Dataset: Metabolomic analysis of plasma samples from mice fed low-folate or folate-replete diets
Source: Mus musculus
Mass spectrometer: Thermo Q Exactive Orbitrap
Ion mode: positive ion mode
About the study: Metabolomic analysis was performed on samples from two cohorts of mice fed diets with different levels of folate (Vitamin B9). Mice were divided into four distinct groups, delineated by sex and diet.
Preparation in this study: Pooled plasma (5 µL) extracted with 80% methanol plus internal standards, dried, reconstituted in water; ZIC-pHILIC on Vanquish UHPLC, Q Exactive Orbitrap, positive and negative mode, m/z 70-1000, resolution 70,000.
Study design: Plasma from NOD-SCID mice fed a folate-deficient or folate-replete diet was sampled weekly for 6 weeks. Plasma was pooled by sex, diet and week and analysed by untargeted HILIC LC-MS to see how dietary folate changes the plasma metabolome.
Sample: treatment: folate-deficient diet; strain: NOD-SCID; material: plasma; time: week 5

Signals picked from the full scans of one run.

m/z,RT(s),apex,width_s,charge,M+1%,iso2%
593.330,1072,3.1e5,17,-,-,-
542.322,1072,3.0e5,14,-,-,-
562.330,1072,2.9e5,15,-,-,-
540.349,1072,2.8e5,16,-,-,-
750.302,1072,2.7e5,14,-,-,-
666.321,1072,2.7e5,16,-,-,-
208.191,1072,2.7e5,16,-,-,-
467.343,1072,2.7e5,9,-,-,-
102.974,1072,2.6e5,11,-,-,-
72.758,1072,2.0e5,11,-,-,-
677.311,1072,1.9e5,11,-,-,-
70.754,1072,1.9e5,8,-,-,-
75.200,1072,1.7e5,7,-,-,-
678.768,1073,1.0e6,17,-,-,-
928.757,1073,1.0e6,16,-,-,-
382.879,1073,9.8e5,16,-,-,-
685.828,1073,8.6e5,14,-,-,-
864.782,1073,8.4e5,11,-,-,-
968.775,1073,8.3e5,16,-,-,-
870.701,1073,7.6e5,16,-,-,-
601.847,1073,7.6e5,16,-,-,-
667.792,1073,7.5e5,14,-,-,-
875.774,1073,7.5e5,14,-,-,-
950.738,1073,7.2e5,18,-,-,-
866.759,1073,6.8e5,11,-,-,-
886.766,1073,6.7e5,11,-,-,-
817.719,1073,6.6e5,8,-,-,-
727.819,1073,6.3e5,14,-,-,-
959.755,1073,5.8e5,10,-,-,-
252.025,1073,5.1e5,28,-,-,-
751.773,1073,5.1e5,20,-,-,-
694.846,1073,4.7e5,16,-,-,-
793.764,1073,4.6e5,18,-,-,-
897.757,1073,4.3e5,13,-,-,-
553.312,1073,3.9e5,10,-,-,-
84.964,1073,3.6e5,14,-,-,-
822.741,1073,3.4e5,15,-,-,-
316.920,1073,3.2e5,14,-,-,-
73.196,1073,2.9e5,10,-,-,-
624.329,1073,2.6e5,9,-,-,-
504.849,1073,2.4e5,20,-,-,-
644.339,1073,2.2e5,16,-,-,-
571.349,1073,2.1e5,9,-,-,-
317.916,1073,2.1e5,15,-,-,-
688.302,1073,2.1e5,8,-,-,-
584.312,1073,1.9e5,8,-,-,-
498.357,1073,1.8e5,8,-,-,-
583.810,1075,1.0e6,15,-,-,-
645.810,1075,8.4e5,15,-,-,-
954.683,1075,7.8e5,16,-,-,-
813.774,1075,6.9e5,11,-,-,-
464.857,1075,6.2e5,15,-,-,-
866.725,1075,4.0e5,14,-,-,-
319.903,1075,3.6e5,21,-,-,-
910.721,1075,3.3e5,17,-,-,-
795.737,1075,3.3e5,6,-,-,-
976.665,1075,3.1e5,18,-,-,-
606.294,1075,2.9e5,14,2,70,-
665.819,1076,1.1e6,16,-,-,-
718.801,1076,9.5e5,14,-,-,-
528.856,1076,8.4e5,13,-,-,-
234.905,1076,6.8e5,21,-,-,-
274.898,1076,6.7e5,18,-,-,-
360.878,1076,5.5e5,18,-,-,-
853.791,1076,5.3e5,20,-,-,-
689.773,1076,5.1e5,15,-,-,-
128.965,1076,4.6e5,23,-,-,-
128.943,1076,4.6e5,21,-,-,-
455.864,1076,4.6e5,18,-,-,-
128.936,1076,4.2e5,18,-,-,-
340.860,1076,4.1e5,15,-,-,-
888.738,1076,4.1e5,16,-,-,-
413.873,1076,3.5e5,15,-,-,-
615.813,1076,3.2e5,13,-,-,-
941.717,1076,2.8e5,11,-,-,-
937.776,1076,2.7e5,14,-,-,-
159.088,1076,2.2e5,15,-,-,-
594.832,1076,2.0e5,10,-,-,-
77.643,1076,1.8e5,7,-,-,-
800.810,1077,1.1e6,15,-,-,-
844.773,1077,1.1e6,14,-,-,-
731.751,1077,1.1e6,11,-,-,-
696.819,1077,1.0e6,14,-,-,-
707.809,1077,1.0e6,15,-,-,-
687.801,1077,8.5e5,15,-,-,-
917.765,1077,7.0e5,13,-,-,-
659.777,1077,6.0e5,17,1,41,-
932.702,1077,4.5e5,17,-,-,-
773.754,1077,4.3e5,13,-,-,-
762.763,1077,3.7e5,18,-,-,-
792.293,1077,2.8e5,6,-,-,-
633.850,1077,2.7e5,16,-,-,-
697.320,1077,2.5e5,10,-,-,-
835.757,1077,2.5e5,10,-,-,-
635.320,1077,2.5e5,8,-,-,-
655.330,1077,2.4e5,13,-,-,-
320.904,1077,2.4e5,22,-,-,-
686.329,1077,2.4e5,12,-,-,-
604.321,1077,2.4e5,14,-,-,-
532.833,1077,2.1e5,17,-,-,-
